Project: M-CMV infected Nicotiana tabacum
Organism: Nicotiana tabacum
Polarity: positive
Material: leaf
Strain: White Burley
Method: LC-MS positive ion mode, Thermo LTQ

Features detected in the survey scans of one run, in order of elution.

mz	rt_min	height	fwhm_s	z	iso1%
285.4	5.05	1.8e4	2	-	-
928.8	5.05	1.7e4	4	-	-
299.4	5.05	1.7e4	8	-	-
551.5	5.05	1.5e4	4	-	-
814.7	5.05	1.4e4	4	1	63
396.5	5.05	1.4e4	2	-	-
298.5	5.05	1.2e4	3	-	-
462.6	5.05	8.3e3	5	-	-
355.5	5.06	3.3e4	2	-	-
880.7	5.06	2.6e4	3	-	-
793.2	5.06	1.5e4	2	-	-
846.7	5.06	1.1e4	4	-	-
296.2	5.06	1.1e4	8	-	-
357.4	5.06	3.1e4	4	-	-
327.4	5.06	3.0e4	5	-	-
300.3	5.06	2.2e4	7	-	-
643.5	5.06	2.0e4	3	1	36
401.6	5.06	1.4e4	12	-	-
466.6	5.06	1.2e4	3	-	-
444.6	5.06	1.2e4	3	-	-
219.1	5.06	1.1e4	17	-	-
893.9	5.06	1.1e4	4	-	-
365.4	5.06	1.1e4	6	-	-
638.3	5.06	1.0e4	3	-	-
886.7	5.06	1.0e4	2	-	-
897.9	5.06	9.1e3	4	-	-
571.5	5.06	8.3e3	8	-	-
575.5	5.06	7.7e3	4	-	-
293.3	5.07	1.9e4	3	-	-
480.4	5.07	1.3e4	3	-	-
860.8	5.07	1.1e4	8	-	-
527.5	5.07	9.5e3	12	-	-
457.4	5.07	9.2e3	9	-	-
713.5	5.08	1.9e4	6	-	-
603.5	5.08	1.7e4	3	1	48
627.2	5.08	1.6e4	3	-	-
598.4	5.08	1.3e4	3	-	-
605.5	5.08	9.0e3	5	-	-
445.3	5.08	8.5e3	6	-	-
912.0	5.08	8.5e3	3	1	85
914.0	5.08	8.3e3	4	-	-
312.3	5.09	4.4e4	3	-	-
295.2	5.09	3.6e4	2	-	-
371.4	5.09	2.5e4	2	-	-
659.6	5.09	1.9e4	3	-	-
250.1	5.09	1.6e4	2	-	-
687.5	5.09	1.5e4	2	1	47
179.2	5.09	1.2e4	5	-	-
597.4	5.09	9.4e3	14	-	-
368.4	5.09	8.0e3	3	-	-
501.8	5.09	7.9e3	3	-	-
566.6	5.09	7.9e3	5	-	-
707.7	5.09	7.8e3	6	-	-
959.8	5.09	7.7e3	3	-	-
376.4	5.09	3.4e4	2	-	-
292.3	5.09	2.1e4	4	-	-
879.8	5.09	1.0e4	6	-	-
738.4	5.09	1.0e4	4	-	-
888.8	5.09	9.0e3	6	-	-
535.6	5.09	7.7e3	7	-	-
655.5	5.09	7.7e3	2	-	-
343.4	5.10	4.4e4	3	-	-
882.0	5.10	1.5e4	4	-	-
380.5	5.10	1.4e4	2	-	-
609.7	5.10	1.4e4	4	-	-
907.5	5.10	9.2e3	4	-	-
841.0	5.10	9.0e3	4	-	-
709.2	5.10	8.9e3	2	-	-
605.8	5.11	8.0e3	6	-	-
710.1	5.11	2.6e4	2	1	32
987.7	5.11	1.3e4	5	-	-
509.4	5.11	1.2e4	3	-	-
650.9	5.12	4.0e4	2	-	-
254.3	5.12	2.6e4	2	-	-
614.6	5.12	2.2e4	2	-	-
354.6	5.12	2.1e4	2	-	-
315.2	5.12	2.1e4	2	-	-
314.4	5.12	1.9e4	2	-	-
606.5	5.12	1.2e4	6	-	-
442.4	5.12	1.1e4	4	-	-
623.5	5.12	1.0e4	6	-	-
600.3	5.12	8.2e3	3	-	-
929.7	5.12	8.0e3	2	-	-
772.9	5.12	7.9e3	6	-	-
771.9	5.12	7.8e3	4	-	-
751.1	5.13	3.9e4	3	1	72
511.5	5.13	2.8e4	3	1	40
430.8	5.13	2.8e4	3	-	-
858.9	5.13	2.7e4	2	-	-
506.4	5.13	2.6e4	2	-	-
577.3	5.13	1.8e4	3	1	43
536.4	5.13	1.4e4	6	-	-
503.3	5.13	1.4e4	2	-	-
879.4	5.13	1.1e4	3	-	-
610.6	5.13	1.0e4	7	-	-
847.7	5.13	1.0e4	8	-	-
654.2	5.13	8.4e3	4	-	-
844.8	5.13	4.0e4	1	-	-
446.3	5.13	3.5e4	2	1	32
866.4	5.13	3.5e4	3	-	-
759.1	5.13	3.3e4	3	1	55
502.3	5.13	2.5e4	2	-	-
453.4	5.13	2.4e4	2	-	-
454.5	5.13	2.3e4	3	-	-
488.5	5.13	1.6e4	2	-	-
827.5	5.13	1.4e4	3	1	52
475.4	5.13	1.4e4	2	-	-
840.6	5.13	1.3e4	8	-	-
505.4	5.13	1.2e4	5	-	-
747.3	5.13	1.2e4	2	-	-
757.1	5.14	2.5e4	1	-	-
149.1	5.14	2.1e4	4	-	-
758.1	5.14	2.0e4	1	-	-
231.1	5.14	1.9e4	3	-	-
881.7	5.14	1.7e4	3	1	74
799.7	5.14	1.7e4	2	1	47
414.6	5.14	1.3e4	5	-	-
749.6	5.14	1.2e4	3	-	-
741.6	5.14	1.0e4	3	-	-
870.1	5.14	7.9e3	2	-	-
239.2	5.15	4.1e4	3	-	-
217.1	5.15	3.9e4	3	-	-
652.2	5.15	3.3e4	3	-	-
673.5	5.15	2.8e4	2	-	-
335.4	5.15	2.6e4	2	-	-
253.3	5.15	2.3e4	4	-	-
293.4	5.15	2.3e4	3	-	-
904.6	5.15	1.9e4	4	-	-
685.4	5.15	1.0e4	9	-	-
691.9	5.15	9.7e3	2	-	-
257.3	5.16	3.2e4	2	-	-
417.2	5.16	3.0e4	2	-	-
617.6	5.16	2.9e4	2	-	-
612.4	5.16	2.8e4	2	1	49
611.7	5.16	2.6e4	2	-	-
418.2	5.16	1.6e4	2	-	-
714.3	5.16	1.5e4	4	-	-
406.6	5.16	1.2e4	4	-	-
423.4	5.16	1.1e4	4	-	-
906.7	5.16	9.8e3	12	-	-
419.3	5.16	9.6e3	3	-	-
462.3	5.16	9.3e3	6	-	-
589.4	5.16	9.0e3	4	-	-
889.1	5.16	8.2e3	4	-	-
581.6	5.16	8.1e3	3	-	-
377.3	5.16	7.6e3	4	-	-
553.5	5.16	3.5e4	3	1	49
701.6	5.16	3.2e4	2	1	48
258.2	5.16	1.7e4	2	-	-
275.3	5.16	1.6e4	3	-	-
256.3	5.16	1.4e4	3	-	-
844.2	5.16	1.3e4	3	-	-
878.0	5.16	9.7e3	4	-	-
385.5	5.16	7.9e3	8	-	-
548.5	5.16	7.8e3	6	-	-
890.8	5.16	7.5e3	4	-	-
931.3	5.17	9.8e3	6	-	-
896.5	5.18	7.6e3	4	-	-
293.2	5.18	2.2e4	1	-	-
699.5	5.18	1.9e4	5	-	-
667.4	5.18	1.7e4	2	-	-
401.4	5.18	1.6e4	9	-	-
243.3	5.18	1.5e4	5	-	-
408.6	5.18	8.9e3	5	-	-
670.5	5.18	8.3e3	4	-	-
405.2	5.19	9.5e3	8	-	-
935.8	5.19	8.8e3	5	-	-
677.5	5.19	8.7e3	8	-	-
665.5	5.19	8.3e3	6	-	-
381.5	5.19	8.1e3	6	-	-
295.3	5.20	2.9e4	3	-	-
780.6	5.20	2.8e4	7	1	42
403.6	5.20	2.4e4	2	-	-
370.2	5.20	2.3e4	3	-	-
802.7	5.20	2.3e4	6	1	50
229.2	5.20	2.2e4	4	-	-
464.3	5.20	1.8e4	4	-	-
299.3	5.20	1.7e4	2	-	-
284.2	5.20	1.3e4	4	-	-
910.0	5.20	1.1e4	3	-	-
698.5	5.20	1.0e4	6	-	-
238.3	5.20	9.4e3	4	-	-
113.0	5.20	9.3e3	37	-	-
320.4	5.20	9.0e3	7	-	-
761.4	5.20	8.8e3	6	-	-
870.5	5.20	8.5e3	4	-	-
484.6	5.20	8.2e3	7	-	-
691.3	5.20	7.9e3	2	-	-
591.6	5.21	3.9e4	2	-	-
682.3	5.21	3.8e4	3	-	-
315.3	5.21	3.6e4	2	-	-
309.3	5.21	3.3e4	8	-	-
515.6	5.21	3.1e4	3	1	34
289.3	5.21	2.6e4	3	1	30
263.3	5.21	2.5e4	3	-	-
510.2	5.21	2.5e4	1	-	-
368.6	5.21	2.3e4	3	-	-
265.3	5.21	2.3e4	2	-	-
407.4	5.21	2.0e4	5	-	-
228.2	5.21	1.8e4	3	-	-
489.4	5.21	1.7e4	2	-	-
260.2	5.21	1.3e4	5	-	-
865.2	5.21	1.2e4	6	-	-
308.4	5.21	1.1e4	3	-	-
846.6	5.21	1.0e4	11	-	-
745.5	5.21	9.0e3	5	-	-
262.2	5.21	9.9e3	7	-	-
105.1	5.22	1.8e4	13	-	-
354.4	5.22	1.7e4	7	-	-
216.3	5.22	1.6e4	4	-	-
350.4	5.22	1.4e4	3	-	-
267.3	5.22	1.3e4	4	-	-
905.6	5.22	1.2e4	12	-	-
978.8	5.22	9.0e3	9	-	-
727.3	5.23	4.0e4	2	1	32
354.5	5.23	1.9e4	3	-	-
457.4	5.23	1.8e4	5	-	-
483.5	5.23	1.6e4	5	-	-
840.6	5.23	1.3e4	4	-	-
862.7	5.23	1.3e4	3	-	-
980.4	5.23	1.2e4	4	-	-
359.3	5.23	1.2e4	6	-	-
794.5	5.23	1.1e4	2	-	-
903.5	5.23	9.9e3	2	-	-
804.8	5.23	9.5e3	5	-	-
386.3	5.23	9.4e3	4	-	-
933.6	5.23	8.6e3	7	-	-
842.0	5.23	7.8e3	4	-	-
919.1	5.23	7.6e3	7	-	-
369.4	5.23	1.6e4	4	-	-
456.7	5.23	1.4e4	3	-	-
720.8	5.23	1.3e4	10	-	-
718.1	5.23	1.2e4	2	-	-
831.5	5.23	8.2e3	2	-	-
561.4	5.23	7.9e3	2	-	-
585.4	5.23	7.6e3	3	-	-
397.2	5.24	4.0e4	2	-	-
355.3	5.24	3.1e4	2	-	-
375.4	5.24	2.9e4	2	-	-
760.6	5.24	2.6e4	3	-	-
767.8	5.24	2.4e4	5	-	-
880.0	5.24	2.4e4	8	1	75
358.3	5.24	2.2e4	4	-	-
374.3	5.24	2.0e4	2	-	-
363.3	5.24	1.9e4	2	-	-
382.6	5.24	1.9e4	2	-	-
890.9	5.24	1.8e4	2	-	-
864.0	5.24	1.7e4	2	-	-
490.2	5.24	1.3e4	1	-	-
491.3	5.24	1.3e4	5	-	-
792.8	5.24	1.2e4	4	-	-
431.2	5.24	1.2e4	5	-	-
495.3	5.24	1.2e4	3	-	-
948.7	5.24	1.1e4	2	-	-
731.6	5.24	1.1e4	8	-	-
364.3	5.24	9.5e3	9	-	-
455.5	5.24	8.8e3	5	-	-
747.5	5.24	8.5e3	3	-	-
786.6	5.24	8.0e3	4	-	-
605.8	5.24	8.0e3	7	-	-
498.6	5.24	7.8e3	2	-	-
667.7	5.25	4.5e4	2	-	-
644.8	5.25	4.3e4	2	-	-
344.3	5.25	3.8e4	3	-	-
335.4	5.25	3.5e4	3	1	35
321.5	5.25	3.4e4	2	-	-
291.4	5.25	2.2e4	2	-	-
882.7	5.25	2.1e4	7	1	41
398.2	5.25	2.0e4	2	-	-
383.3	5.25	1.9e4	2	-	-
356.3	5.25	1.5e4	6	-	-
425.4	5.25	1.3e4	7	-	-
833.5	5.25	1.1e4	5	-	-
986.1	5.25	1.1e4	5	-	-
969.9	5.25	8.5e3	4	-	-
729.5	5.26	3.8e4	3	1	45
236.3	5.26	2.4e4	2	-	-
738.5	5.26	1.8e4	11	1	59
856.5	5.26	1.3e4	5	-	-
540.5	5.26	1.1e4	2	-	-
929.6	5.26	8.6e3	3	-	-
995.7	5.26	8.4e3	6	-	-
733.5	5.26	8.2e3	4	-	-
696.4	5.27	4.4e4	2	-	-
666.2	5.27	4.1e4	2	-	-
607.6	5.27	3.7e4	4	1	48
774.8	5.27	3.2e4	17	-	-
478.3	5.27	1.9e4	2	1	42
860.7	5.27	1.1e4	4	-	-
771.6	5.27	1.1e4	13	-	-
308.2	5.27	9.9e3	2	-	-
461.5	5.27	8.7e3	9	-	-
741.5	5.27	8.1e3	3	-	-
850.8	5.27	7.5e3	5	-	-
384.2	5.27	1.3e4	5	-	-
283.3	5.27	1.2e4	3	-	-
742.5	5.27	9.7e3	4	-	-
411.0	5.27	8.8e3	3	-	-
805.8	5.27	8.1e3	3	-	-
823.8	5.27	8.1e3	5	-	-
681.6	5.28	1.8e4	2	-	-
974.1	5.28	1.2e4	3	-	-
628.7	5.28	1.0e4	4	-	-
549.5	5.28	1.0e4	7	-	-
714.8	5.28	1.0e4	2	-	-
242.3	5.28	8.5e3	18	-	-
527.4	5.28	7.6e3	6	-	-
696.7	5.29	2.7e4	2	-	-
430.7	5.29	7.5e3	4	-	-
343.2	5.29	4.0e4	2	-	-
389.4	5.29	2.6e4	1	-	-
698.4	5.29	2.4e4	4	-	-
706.9	5.29	2.0e4	2	-	-
642.8	5.29	2.0e4	2	-	-
760.3	5.29	1.7e4	2	1	50
679.7	5.29	1.1e4	4	-	-
858.8	5.29	9.7e3	10	-	-
264.2	5.29	8.9e3	4	-	-
740.5	5.29	8.2e3	2	-	-
892.8	5.29	8.0e3	3	-	-
675.5	5.30	2.9e4	4	1	56
750.9	5.30	1.1e4	13	1	58
851.2	5.30	9.1e3	5	-	-
921.0	5.30	8.5e3	8	-	-
855.6	5.30	8.3e3	2	-	-
743.5	5.31	3.4e4	2	1	43
314.3	5.31	2.3e4	2	-	-
372.2	5.31	2.1e4	2	1	38
614.1	5.31	1.8e4	3	-	-
328.3	5.31	1.8e4	4	-	-
312.3	5.31	1.5e4	3	-	-
975.3	5.31	1.1e4	5	-	-
857.7	5.31	1.0e4	12	-	-
899.8	5.31	7.6e3	5	-	-
462.8	5.32	7.7e3	2	-	-
322.4	5.32	4.5e4	2	-	-
522.9	5.32	4.4e4	1	1	29
95.5	5.32	4.2e4	4	-	-
313.1	5.32	3.1e4	2	-	-
594.3	5.32	2.2e4	3	1	59
637.8	5.32	2.1e4	2	-	-
601.4	5.32	1.7e4	4	-	-
983.2	5.32	1.2e4	2	-	-
618.6	5.32	1.1e4	4	-	-
719.7	5.32	1.1e4	2	-	-
691.1	5.32	1.0e4	3	-	-
587.0	5.32	9.9e3	2	-	-
492.2	5.32	9.5e3	5	-	-
913.9	5.32	9.0e3	13	-	-
380.4	5.32	9.0e3	6	-	-
540.7	5.32	8.9e3	2	-	-
294.3	5.33	4.0e4	2	-	-
327.3	5.33	2.8e4	2	-	-
593.1	5.33	2.2e4	4	-	-
441.0	5.33	1.9e4	1	-	-
894.9	5.33	1.6e4	2	-	-
907.3	5.33	1.6e4	2	-	-
687.5	5.33	1.6e4	2	1	58
951.2	5.33	1.5e4	2	-	-
839.7	5.33	1.5e4	4	-	-
607.0	5.33	1.3e4	2	-	-
866.1	5.33	1.2e4	4	-	-
179.3	5.33	1.1e4	4	-	-
723.9	5.33	9.5e3	8	-	-
627.5	5.33	9.4e3	8	-	-
891.3	5.33	9.1e3	4	-	-
812.5	5.33	8.5e3	5	-	-
748.3	5.33	8.4e3	4	-	-
884.7	5.34	1.2e4	6	-	-
813.9	5.34	1.2e4	3	-	-
929.7	5.34	1.1e4	2	1	56
765.6	5.34	1.0e4	21	-	-
352.4	5.34	1.0e4	8	-	-
922.8	5.34	9.0e3	2	-	-
916.0	5.34	8.2e3	3	-	-
611.3	5.34	8.2e3	8	-	-
572.6	5.34	2.4e4	3	-	-
638.7	5.34	1.7e4	10	-	-
862.8	5.34	1.7e4	11	-	-
832.6	5.34	1.5e4	4	1	73
930.4	5.34	1.0e4	6	-	-
815.7	5.34	9.9e3	3	1	75
829.5	5.34	9.7e3	12	-	-
553.5	5.34	9.6e3	4	-	-
408.6	5.34	8.4e3	5	-	-
882.1	5.35	2.8e4	17	-	-
880.0	5.35	2.2e4	12	-	-
668.4	5.35	1.2e4	4	-	-
376.1	5.35	1.2e4	3	-	-
673.4	5.35	1.1e4	4	-	-
634.5	5.35	1.1e4	9	-	-
214.2	5.35	8.2e3	8	-	-
421.4	5.36	4.1e4	2	1	39
775.9	5.36	1.6e4	8	-	-
639.7	5.36	1.5e4	7	-	-
286.6	5.36	1.5e4	6	-	-
392.3	5.36	1.3e4	9	-	-
276.2	5.36	1.3e4	7	-	-
640.7	5.36	1.2e4	7	-	-
320.4	5.36	1.2e4	5	-	-
